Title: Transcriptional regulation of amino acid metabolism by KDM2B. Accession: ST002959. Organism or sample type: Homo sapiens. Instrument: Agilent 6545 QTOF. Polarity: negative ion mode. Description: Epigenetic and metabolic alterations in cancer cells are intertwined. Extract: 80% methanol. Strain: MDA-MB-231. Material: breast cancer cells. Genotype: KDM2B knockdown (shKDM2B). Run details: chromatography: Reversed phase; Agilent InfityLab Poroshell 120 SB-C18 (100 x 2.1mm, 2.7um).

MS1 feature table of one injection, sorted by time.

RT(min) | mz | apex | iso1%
10.62 | 365.0248 | 1.1e5 | -
10.62 | 258.1715 | 1.1e5 | -
10.62 | 242.9855 | 4.5e4 | -
10.62 | 273.1346 | 3.9e4 | -
10.63 | 273.0170 | 3.1e5 | -
10.63 | 377.0439 | 4.2e4 | -
10.65 | 257.1398 | 1.3e5 | -
10.65 | 287.0324 | 1.2e5 | -
10.65 | 363.0292 | 7.0e4 | -
10.67 | 511.1331 | 1.1e5 | 22
10.67 | 205.9321 | 6.1e4 | -
10.67 | 331.0221 | 6.1e4 | -
10.67 | 409.0139 | 3.6e4 | -
10.68 | 229.1440 | 1.5e5 | -
10.68 | 881.4266 | 4.1e4 | 53
10.68 | 677.3447 | 3.7e4 | 70
10.68 | 423.0297 | 3.5e4 | -
10.69 | 384.9940 | 6.4e4 | -
10.70 | 313.0121 | 7.2e4 | -
10.71 | 343.0224 | 4.2e4 | -
10.71 | 459.0115 | 4.0e4 | -
10.71 | 207.0039 | 3.8e4 | -
10.72 | 317.0069 | 6.7e4 | -
10.72 | 192.0338 | 4.3e4 | -
10.73 | 475.1828 | 1.0e5 | 25
10.75 | 255.0698 | 1.6e5 | 13
10.75 | 447.0116 | 3.7e4 | -
10.76 | 202.0186 | 4.5e4 | -
10.77 | 107.0144 | 5.5e4 | -
10.78 | 735.8665 | 5.8e4 | 91
10.78 | 281.0453 | 4.8e4 | -
10.79 | 154.9916 | 4.4e4 | -
10.80 | 353.0241 | 8.8e4 | -
10.80 | 360.2392 | 6.2e4 | 30
10.81 | 229.0535 | 2.0e5 | -
10.84 | 325.0127 | 9.7e4 | -
10.84 | 257.1397 | 9.0e4 | 19
10.85 | 374.9905 | 3.7e4 | -
10.85 | 259.1184 | 3.6e4 | -
10.85 | 491.0180 | 3.5e4 | -
10.86 | 157.0497 | 4.1e4 | -
10.86 | 840.4736 | 3.9e4 | 77
10.88 | 292.9866 | 7.4e4 | -
10.91 | 301.0121 | 9.4e4 | -
10.91 | 353.0241 | 9.4e4 | -
10.91 | 242.9854 | 7.9e4 | -
10.91 | 343.0037 | 7.1e4 | -
10.91 | 267.0065 | 5.9e4 | -
10.91 | 259.1551 | 5.3e4 | -
10.92 | 238.9947 | 2.1e5 | 9
10.92 | 723.4293 | 9.1e4 | 39
10.92 | 228.9896 | 7.2e4 | -
10.92 | 289.0116 | 6.5e4 | -
10.92 | 459.0475 | 4.0e4 | -
10.93 | 285.0168 | 6.9e4 | -
10.93 | 202.0376 | 4.8e4 | -
10.95 | 490.0880 | 2.5e5 | 20
10.95 | 909.2286 | 2.2e5 | 38
10.95 | 351.0088 | 2.1e5 | -
10.95 | 339.0085 | 1.7e5 | 11
10.95 | 376.1342 | 1.6e5 | 20
10.95 | 254.0306 | 1.6e5 | -
10.95 | 353.0048 | 1.0e5 | -
10.95 | 522.1017 | 7.8e4 | -
10.95 | 409.0142 | 4.9e4 | -
10.95 | 512.0692 | 4.6e4 | -
10.95 | 375.0282 | 4.2e4 | -
10.95 | 544.0083 | 4.1e4 | 45
10.95 | 410.1223 | 3.4e4 | -
10.96 | 355.0206 | 3.5e5 | -
10.96 | 323.0140 | 3.5e5 | 11
10.96 | 310.9972 | 1.6e5 | -
10.96 | 508.0317 | 1.4e5 | 32
10.96 | 255.0263 | 1.4e5 | -
10.96 | 381.0193 | 1.2e5 | -
10.96 | 365.0244 | 1.1e5 | -
10.96 | 427.0414 | 6.4e4 | -
10.96 | 538.0638 | 6.2e4 | -
10.96 | 821.4200 | 4.0e4 | 59
10.96 | 171.1018 | 3.5e4 | -
10.97 | 526.1662 | 2.4e5 | 29
10.97 | 395.0350 | 6.1e4 | -
10.97 | 434.9919 | 4.6e4 | -
10.97 | 461.0272 | 3.6e4 | -
10.98 | 246.9811 | 1.9e5 | -
10.98 | 423.1245 | 1.7e5 | 23
10.98 | 257.0062 | 4.2e4 | -
10.99 | 222.9994 | 1.1e5 | -
10.99 | 207.0292 | 4.5e4 | -
11.00 | 320.9984 | 9.0e4 | -
11.01 | 357.1016 | 1.0e5 | -
11.03 | 259.1186 | 4.0e4 | -
11.05 | 768.8553 | 3.5e4 | 103
11.06 | 418.9962 | 5.3e4 | -
11.06 | 345.0181 | 5.1e4 | -
11.06 | 207.0180 | 3.5e4 | -
11.08 | 333.0187 | 1.3e5 | -
11.08 | 250.9945 | 8.2e4 | -
11.08 | 374.9905 | 4.2e4 | -
11.09 | 294.9824 | 2.9e5 | 9
11.09 | 245.1397 | 2.1e5 | -
11.09 | 288.9917 | 9.2e4 | -
11.09 | 224.9945 | 7.5e4 | -
11.10 | 459.0113 | 4.9e4 | -
11.10 | 287.1402 | 4.8e4 | 23
11.10 | 434.9919 | 4.3e4 | -
11.10 | 200.9973 | 4.2e4 | -
11.11 | 423.1244 | 1.0e5 | 26
11.11 | 356.0238 | 4.3e4 | -
11.12 | 243.1604 | 5.5e4 | 18
11.13 | 259.1551 | 5.9e4 | 20
11.14 | 227.1284 | 5.7e4 | -
11.15 | 202.0186 | 4.9e4 | -
11.18 | 399.0097 | 1.2e5 | -
11.18 | 284.9966 | 7.3e4 | -
11.18 | 271.1557 | 4.7e4 | -
11.19 | 236.0958 | 1.7e5 | -
11.19 | 273.1347 | 1.0e5 | -
11.19 | 418.9963 | 7.2e4 | -
11.19 | 281.0053 | 5.1e4 | -
11.20 | 303.0077 | 1.1e5 | -
11.20 | 344.9794 | 5.3e4 | -
11.20 | 345.1557 | 4.1e4 | -
11.20 | 257.0023 | 3.8e4 | -
11.21 | 374.9903 | 3.8e4 | -
11.21 | 455.0356 | 3.6e4 | -
11.22 | 186.9978 | 5.2e4 | -
11.22 | 509.0448 | 3.6e4 | -
11.23 | 389.1816 | 5.1e4 | -
11.24 | 258.1715 | 1.2e5 | -
11.26 | 395.0349 | 6.2e4 | -
11.26 | 189.9308 | 5.9e4 | -
11.26 | 207.0040 | 5.0e4 | -
11.26 | 191.9318 | 4.7e4 | -
11.26 | 461.1930 | 3.6e4 | -
11.27 | 180.8988 | 1.8e5 | -
11.27 | 365.0247 | 1.0e5 | 15
11.27 | 197.0025 | 4.6e4 | -
11.27 | 457.0327 | 3.9e4 | 24
11.28 | 267.0774 | 1.9e5 | 14
11.28 | 303.0553 | 1.5e5 | -
11.28 | 120.0443 | 9.1e4 | -
11.32 | 188.9323 | 8.3e4 | -
11.32 | 289.0087 | 7.3e4 | -
11.32 | 170.8697 | 4.2e4 | -
11.33 | 285.0166 | 7.2e4 | -
11.33 | 352.8545 | 5.6e4 | -
11.35 | 376.9863 | 7.1e4 | -
11.35 | 182.8958 | 6.1e4 | -
11.35 | 193.0299 | 4.8e4 | -
11.36 | 257.1398 | 2.7e5 | 14
11.36 | 293.0043 | 5.4e4 | -
11.36 | 346.0570 | 3.6e4 | -
11.38 | 229.0089 | 7.1e4 | -
11.38 | 281.0453 | 5.4e4 | -
11.38 | 164.8350 | 1.2e5 | -
11.38 | 303.0078 | 1.2e5 | -
11.38 | 379.0400 | 7.5e4 | -
11.38 | 363.0290 | 7.1e4 | -
11.38 | 287.1402 | 4.0e4 | -
11.40 | 713.4020 | 1.1e5 | 38
11.40 | 288.9918 | 8.9e4 | -
11.40 | 389.1816 | 7.3e4 | 19
11.40 | 187.0966 | 6.0e4 | -
11.40 | 375.0088 | 5.7e4 | -
11.40 | 160.9757 | 4.7e4 | -
11.40 | 259.1185 | 4.2e4 | -
11.41 | 319.0384 | 1.4e5 | -
11.41 | 311.0135 | 8.0e4 | -
11.41 | 469.0137 | 4.5e4 | -
11.41 | 241.1446 | 4.1e4 | -
11.41 | 487.0053 | 3.6e4 | -
11.41 | 189.0353 | 6.4e4 | -
11.41 | 214.9932 | 4.1e4 | -
11.43 | 185.1177 | 5.7e4 | -
11.44 | 215.1282 | 4.5e4 | -
11.46 | 221.1289 | 2.2e5 | 11
11.46 | 178.1227 | 4.9e4 | -
11.47 | 267.1351 | 7.1e4 | 17
11.48 | 223.0971 | 2.1e5 | 14
11.48 | 247.0281 | 1.2e5 | -
11.48 | 310.9962 | 6.4e4 | -
11.48 | 315.1819 | 3.9e4 | 21
11.49 | 368.9999 | 1.8e5 | -
11.49 | 324.9932 | 1.1e5 | 10
11.49 | 459.0482 | 5.5e4 | -
11.52 | 278.9875 | 1.0e5 | -
11.52 | 273.1346 | 6.9e4 | -
11.52 | 207.0292 | 3.8e4 | -
11.52 | 302.0309 | 3.4e4 | -
11.53 | 267.0063 | 7.0e4 | -
11.53 | 483.0290 | 5.0e4 | -
11.53 | 405.1591 | 3.7e4 | -
11.54 | 102.9554 | 1.6e5 | -
11.54 | 336.0395 | 9.9e4 | -
11.55 | 300.0629 | 1.2e5 | -
11.55 | 381.1676 | 8.9e4 | 19
11.55 | 346.0683 | 5.4e4 | -
11.55 | 487.0051 | 3.8e4 | -
11.56 | 281.0029 | 1.1e5 | -
